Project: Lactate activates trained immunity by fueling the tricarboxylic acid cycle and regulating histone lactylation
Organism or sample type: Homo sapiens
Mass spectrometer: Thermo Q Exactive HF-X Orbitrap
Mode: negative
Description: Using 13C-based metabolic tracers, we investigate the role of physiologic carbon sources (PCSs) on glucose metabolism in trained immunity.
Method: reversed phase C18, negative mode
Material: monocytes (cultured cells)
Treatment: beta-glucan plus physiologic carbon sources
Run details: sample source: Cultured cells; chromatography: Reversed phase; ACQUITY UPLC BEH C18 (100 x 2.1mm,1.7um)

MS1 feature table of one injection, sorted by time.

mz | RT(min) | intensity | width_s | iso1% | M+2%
736.290 | 9.44 | 1.3e4 | 6 | - | -
664.067 | 9.44 | 1.2e4 | 5 | - | -
486.256 | 9.44 | 1.1e4 | 12 | - | -
410.248 | 9.44 | 8.8e3 | 26 | - | -
295.175 | 9.47 | 7.5e4 | 5 | - | -
826.564 | 9.47 | 6.3e4 | 39 | - | -
375.258 | 9.47 | 2.0e4 | 29 | - | -
476.279 | 9.47 | 1.9e4 | 4 | - | -
557.462 | 9.47 | 1.8e4 | 6 | - | -
766.302 | 9.47 | 1.6e4 | 8 | - | -
81.298 | 9.47 | 1.6e4 | 6 | - | -
333.221 | 9.47 | 1.3e4 | 8 | - | -
406.308 | 9.47 | 1.2e4 | 26 | - | -
840.582 | 9.47 | 1.1e4 | 24 | - | -
435.279 | 9.47 | 9.9e3 | 30 | - | -
657.461 | 9.47 | 8.8e3 | 6 | - | -
299.223 | 9.47 | 8.4e3 | 16 | - | -
407.245 | 9.49 | 1.1e5 | 5 | - | -
417.286 | 9.49 | 8.2e4 | 7 | - | -
283.228 | 9.49 | 3.5e4 | 7 | - | -
483.282 | 9.49 | 1.3e4 | 28 | - | -
394.289 | 9.49 | 9.2e3 | 18 | - | -
389.236 | 9.52 | 2.5e4 | 9 | - | -
366.266 | 9.52 | 1.9e4 | 6 | - | -
191.020 | 9.52 | 1.9e4 | 10 | - | -
151.062 | 9.52 | 1.5e4 | 69 | - | -
213.186 | 9.52 | 1.5e4 | 9 | - | -
187.942 | 9.52 | 1.3e4 | 14 | - | -
654.307 | 9.52 | 1.2e4 | 7 | - | -
377.320 | 9.52 | 1.1e4 | 16 | - | -
154.825 | 9.54 | 1.1e5 | 9 | - | -
544.268 | 9.54 | 9.3e4 | 6 | - | -
498.263 | 9.54 | 8.3e4 | 6 | - | -
460.328 | 9.54 | 5.3e4 | 6 | - | -
688.283 | 9.54 | 3.9e4 | 9 | - | -
827.567 | 9.54 | 3.5e4 | 31 | - | -
154.827 | 9.54 | 2.9e4 | 9 | - | -
231.932 | 9.54 | 2.1e4 | 12 | - | -
264.161 | 9.54 | 2.0e4 | 11 | - | -
315.255 | 9.54 | 1.9e4 | 6 | - | -
483.253 | 9.54 | 1.9e4 | 6 | - | -
309.244 | 9.54 | 1.8e4 | 19 | - | -
377.300 | 9.54 | 8.2e3 | 36 | - | -
217.953 | 9.54 | 7.8e3 | 11 | - | -
578.290 | 9.56 | 1.8e5 | 5 | 30 | -
522.263 | 9.56 | 1.5e5 | 6 | 34 | -
562.316 | 9.56 | 1.4e5 | 6 | - | -
474.263 | 9.56 | 1.0e5 | 6 | 25 | -
628.328 | 9.56 | 8.8e4 | 5 | 39 | -
586.316 | 9.56 | 5.1e4 | 6 | 36 | -
253.218 | 9.56 | 5.0e4 | 6 | - | -
610.318 | 9.56 | 4.9e4 | 6 | 38 | -
520.268 | 9.56 | 4.6e4 | 6 | - | -
604.326 | 9.56 | 4.4e4 | 9 | - | -
459.252 | 9.56 | 1.5e4 | 6 | - | -
582.285 | 9.56 | 1.1e4 | 9 | - | -
165.020 | 9.56 | 1.0e4 | 19 | - | -
349.242 | 9.59 | 1.9e5 | 41 | - | -
239.060 | 9.59 | 1.0e5 | 5 | - | -
126.820 | 9.59 | 7.5e4 | 6 | - | -
552.273 | 9.59 | 6.6e4 | 8 | - | -
377.262 | 9.59 | 6.3e4 | 22 | - | -
575.262 | 9.59 | 6.0e4 | 6 | - | -
325.275 | 9.59 | 5.4e4 | 8 | 17 | -
339.216 | 9.59 | 4.1e4 | 5 | - | -
374.238 | 9.59 | 3.7e4 | 6 | - | -
452.279 | 9.59 | 3.0e4 | 12 | - | -
359.263 | 9.59 | 2.7e4 | 34 | - | -
380.281 | 9.59 | 2.7e4 | 29 | - | -
377.292 | 9.59 | 2.4e4 | 36 | - | -
390.907 | 9.59 | 2.1e4 | 23 | - | -
457.247 | 9.59 | 2.1e4 | 42 | - | -
698.516 | 9.59 | 1.3e4 | 26 | - | -
175.098 | 9.59 | 7.8e3 | 36 | - | -
405.268 | 9.62 | 1.6e5 | 32 | 17 | -
471.252 | 9.62 | 1.5e5 | 6 | 26 | -
321.244 | 9.62 | 1.5e5 | 7 | 21 | -
747.569 | 9.62 | 1.3e5 | 26 | 46 | -
634.317 | 9.62 | 9.4e4 | 8 | 38 | -
566.290 | 9.62 | 9.3e4 | 8 | - | -
377.259 | 9.62 | 7.7e4 | 30 | - | -
377.288 | 9.62 | 6.4e4 | 47 | - | -
880.612 | 9.62 | 4.5e4 | 31 | 57 | -
436.254 | 9.62 | 4.3e4 | 8 | - | -
377.255 | 9.62 | 2.7e4 | 16 | - | -
542.289 | 9.62 | 2.6e4 | 10 | - | -
376.928 | 9.62 | 1.5e4 | 43 | - | -
97.824 | 9.62 | 1.3e4 | 28 | - | -
772.533 | 9.62 | 1.2e4 | 35 | - | -
313.275 | 9.62 | 1.2e4 | 10 | - | -
419.320 | 9.62 | 1.0e4 | 14 | - | -
351.239 | 9.62 | 8.0e3 | 31 | - | -
645.307 | 9.65 | 1.9e5 | 8 | 29 | -
365.343 | 9.65 | 9.6e4 | 10 | 23 | -
433.237 | 9.65 | 4.8e4 | 5 | - | -
376.217 | 9.65 | 1.9e4 | 10 | - | -
626.312 | 9.65 | 1.7e4 | 7 | - | -
570.285 | 9.68 | 6.5e4 | 10 | - | -
524.350 | 9.68 | 5.9e4 | 9 | - | -
557.290 | 9.68 | 5.2e4 | 14 | - | -
